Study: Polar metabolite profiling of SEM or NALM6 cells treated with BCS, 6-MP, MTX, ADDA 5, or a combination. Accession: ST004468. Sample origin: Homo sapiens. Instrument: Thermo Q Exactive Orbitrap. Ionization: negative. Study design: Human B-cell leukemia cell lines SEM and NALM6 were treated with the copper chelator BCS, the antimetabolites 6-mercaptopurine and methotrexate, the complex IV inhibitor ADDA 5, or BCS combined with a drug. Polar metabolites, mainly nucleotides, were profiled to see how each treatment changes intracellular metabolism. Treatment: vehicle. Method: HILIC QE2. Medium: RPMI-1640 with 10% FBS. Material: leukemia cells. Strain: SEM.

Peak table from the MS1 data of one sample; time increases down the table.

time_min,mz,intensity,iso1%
10.80,203.001,1.7e5,-
10.80,337.042,1.6e5,-
10.82,243.063,1.5e6,11
10.82,349.023,1.0e6,8
10.82,321.027,2.0e5,-
10.82,291.017,1.4e5,-
10.83,361.023,7.3e5,12
10.83,138.987,7.1e5,-
10.83,229.987,3.8e5,-
10.83,276.987,3.6e5,-
10.83,426.938,3.5e5,-
10.83,350.073,3.4e5,23
10.83,260.993,3.0e5,-
10.83,198.987,2.8e5,-
10.83,213.052,2.7e5,-
10.83,333.028,2.3e5,20
10.83,139.053,2.3e5,-
10.83,360.026,1.9e5,-
10.83,572.978,1.5e5,-
10.83,153.032,1.4e5,-
10.85,345.058,2.1e6,-
10.85,242.055,3.5e5,-
10.85,121.042,3.4e5,-
10.85,183.042,3.1e5,-
10.85,193.036,1.7e5,-
10.85,95.980,1.6e5,-
10.85,367.040,1.5e5,-
10.87,359.007,1.8e5,-
10.88,192.052,1.6e6,7
10.88,236.042,2.4e5,-
10.88,295.055,1.8e5,-
10.88,182.034,1.6e5,-
10.88,264.073,1.6e5,-
10.90,465.089,1.5e6,-
10.90,356.063,2.9e5,15
10.90,346.062,2.6e5,-
10.90,322.078,2.7e5,-
10.90,134.047,2.7e5,-
10.90,283.057,2.3e5,-
10.90,553.080,1.5e5,-
10.92,257.042,1.9e5,-
10.92,272.041,1.4e5,-
10.93,96.970,1.2e6,-
10.93,365.037,4.5e5,15
10.93,466.092,3.0e5,23
10.93,206.031,1.7e5,-
10.95,266.088,1.2e6,10
10.95,338.073,7.9e5,14
10.95,170.995,9.1e5,-
10.95,78.959,2.4e5,-
10.95,218.031,1.8e5,-
10.95,289.033,1.8e5,-
10.95,306.083,1.8e5,-
10.95,290.100,1.7e5,-
10.95,452.050,1.6e5,15
10.97,389.017,2.9e5,14
10.98,127.005,8.9e5,-
10.98,118.016,3.1e5,-
10.98,146.011,2.5e5,-
10.98,149.010,2.3e5,-
10.98,109.042,2.2e5,-
10.98,426.982,1.7e5,-
10.98,361.042,1.5e5,-
11.00,128.037,9.2e5,-
11.00,237.026,2.3e5,-
11.00,171.031,1.5e5,-
11.03,135.025,1.1e6,-
11.03,208.047,3.0e5,-
11.03,207.004,2.3e5,-
11.03,247.046,1.8e5,-
11.03,537.054,1.4e5,-
11.05,273.025,2.3e5,-
11.05,185.113,2.0e5,-
11.05,159.031,1.4e5,-
11.05,96.977,1.4e5,-
11.07,332.063,1.1e6,20
11.07,279.053,1.0e6,-
11.07,264.473,5.3e5,-
11.07,100.040,4.7e5,-
11.07,416.040,2.8e5,-
11.07,573.107,2.5e5,-
11.07,439.985,2.4e5,-
11.07,278.057,2.2e5,-
11.07,81.046,1.6e5,-
11.07,291.036,1.6e5,-
11.07,200.999,1.4e5,-
11.09,522.976,1.4e5,-
11.10,88.988,1.4e6,-
11.10,307.048,1.3e6,9
11.10,647.006,1.2e6,30
11.10,392.904,9.6e5,18
11.10,529.956,6.7e5,-
11.10,72.993,6.3e5,-
11.10,78.959,6.3e5,-
11.10,423.053,6.2e5,20
11.10,282.020,4.9e5,-
11.10,91.022,3.6e5,-
11.10,158.926,2.3e5,-
11.10,311.062,2.0e5,-
11.10,281.464,1.9e5,-
11.10,582.077,1.8e5,21
11.10,574.091,1.5e5,-
11.10,261.025,1.5e5,-
11.10,516.974,1.4e5,49
11.12,263.976,8.6e5,-
11.12,545.969,2.8e5,31
11.12,117.021,1.6e6,-
11.12,89.024,1.6e6,-
11.12,437.019,1.5e6,17
11.12,306.052,3.3e5,-
11.12,199.171,2.5e5,-
11.12,115.078,2.1e5,-
11.12,156.014,2.0e5,-
11.14,367.487,4.4e5,46
11.15,438.983,1.5e6,-
11.15,134.049,1.1e6,-
11.15,534.970,7.7e5,20
11.15,350.042,4.0e5,-
11.15,378.037,3.4e5,-
11.15,423.248,2.1e5,-
11.15,447.992,1.6e5,-
11.15,281.965,1.5e5,-
11.17,379.033,1.1e6,-
11.17,135.036,1.6e6,-
11.17,415.037,1.5e6,-
11.17,304.982,4.8e5,-
11.17,96.960,4.3e5,-
11.17,266.052,3.5e5,-
11.17,83.014,3.3e5,-
11.17,135.048,3.0e5,-
11.17,422.787,2.0e5,-
11.17,156.031,1.9e5,-
11.17,205.160,1.5e5,-
11.19,351.038,1.3e6,-
11.20,346.056,2.6e5,22
11.20,281.051,2.2e5,-
11.20,549.987,1.9e5,-
11.20,380.036,1.8e5,-
11.20,587.980,1.8e5,-
11.20,105.758,1.7e5,-
11.22,307.067,2.1e5,-
11.22,134.991,6.7e5,-
11.22,157.013,5.0e5,-
11.22,458.040,3.1e5,20
11.22,146.047,1.8e5,-
11.22,242.177,1.5e5,-
11.22,422.799,1.4e5,-
11.25,363.069,1.7e6,13
11.25,402.996,6.9e5,11
11.25,334.042,3.6e5,-
11.25,303.036,2.8e5,-
11.25,104.036,2.6e5,-
11.25,308.981,1.9e5,-
11.25,76.012,1.5e5,-
11.25,234.062,1.5e5,-
11.26,422.985,1.4e5,-
11.27,175.037,4.3e5,-
11.27,176.021,2.4e5,-
11.27,369.012,1.9e5,-
11.29,99.009,5.5e5,-
11.29,422.793,1.7e5,-
11.32,368.009,1.3e6,-
11.32,87.009,1.1e6,-
11.32,291.084,6.8e5,-
11.32,363.038,3.4e5,-
11.34,335.074,1.1e6,-
11.34,175.037,9.6e5,-
11.34,241.012,4.8e5,-
11.34,317.015,4.1e5,14
11.34,309.047,3.0e5,-
11.34,261.073,2.3e5,-
11.34,576.031,1.7e5,-
11.36,267.036,1.7e5,-
11.37,132.032,1.4e6,-
11.37,357.970,8.6e5,-
11.37,96.960,5.1e5,-
11.37,336.077,1.6e5,-
11.37,114.021,1.5e5,-
11.39,333.058,1.6e5,-
11.39,134.991,4.6e5,-
11.39,372.004,3.1e5,-
11.39,352.041,1.8e5,-
11.39,478.084,1.7e5,-
11.41,417.059,1.5e5,-
11.42,201.053,1.4e6,8
11.42,228.997,7.7e5,-
11.42,459.001,3.2e5,16
11.42,245.041,1.6e5,-
11.44,135.041,1.8e5,-
11.44,166.055,1.8e5,-
11.44,391.033,1.7e5,-
11.44,358.974,1.5e5,-
11.46,341.073,9.6e5,15
11.46,261.949,7.3e5,-
11.47,117.021,7.9e5,-
11.47,99.009,5.3e5,-
11.47,580.026,1.5e5,-
11.49,170.011,1.7e5,-
11.49,162.042,1.5e5,-
11.52,135.026,6.3e5,-
